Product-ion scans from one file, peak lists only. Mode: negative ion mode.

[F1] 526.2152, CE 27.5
Mz = { 59.013,61.987,71.013,85.028,89.024,101.023,113.023,183.139,463.219,464.222 };
y = { 125,999,81,41,56,49,47,364,535,69 };

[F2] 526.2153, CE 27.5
Mz = { 61.987 };
y = { 999 };

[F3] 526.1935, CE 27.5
Mz = { 59.013,71.013,89.023,96.959,98.024,99.008,99.019,110.024,133.065,172.076 };
y = { 101,138,126,184,999,71,101,198,68,151 };

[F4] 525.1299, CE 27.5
Mz = { 96.959,98.024 };
y = { 999,114 };

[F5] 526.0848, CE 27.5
Mz = { 59.013,61.987,71.013,72.992,255.030,271.025,300.028,301.035,463.089,465.230 };
y = { 152,999,139,139,87,193,368,154,429,113 };

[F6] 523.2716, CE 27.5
Mz = { 59.013,147.044,159.045,173.060,187.076,204.079,216.079,245.119,246.122,277.145 };
y = { 57,113,154,279,66,64,472,999,86,173 };

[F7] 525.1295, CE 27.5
Mz = { 96.959,98.024 };
y = { 999,70 };

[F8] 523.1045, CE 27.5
Mz = { 59.013,117.034,346.049,361.074,371.056,388.059,400.060,414.034,429.062,523.105 };
y = { 56,96,114,46,53,55,82,59,42,999 };

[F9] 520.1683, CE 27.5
Mz = { 59.013,61.987,71.013,89.023,101.023,389.162 };
y = { 145,999,84,52,41,44 };

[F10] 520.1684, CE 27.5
Mz = { 59.013,61.987,71.013,89.023 };
y = { 83,999,68,55 };

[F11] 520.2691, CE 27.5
Mz = { 78.958,96.969,152.995,433.237,520.268 };
y = { 414,57,999,247,66 };

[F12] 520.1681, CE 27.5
Mz = { 59.013,61.987,71.013,89.023 };
y = { 49,999,44,41 };

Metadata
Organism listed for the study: Lespedeza thunbergii subsp. Formosa
MS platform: Q Exactive
Study: Reference metabolome of Lespedeza thunbergii subsp. Formosa, several tissues, redundant spectra removed
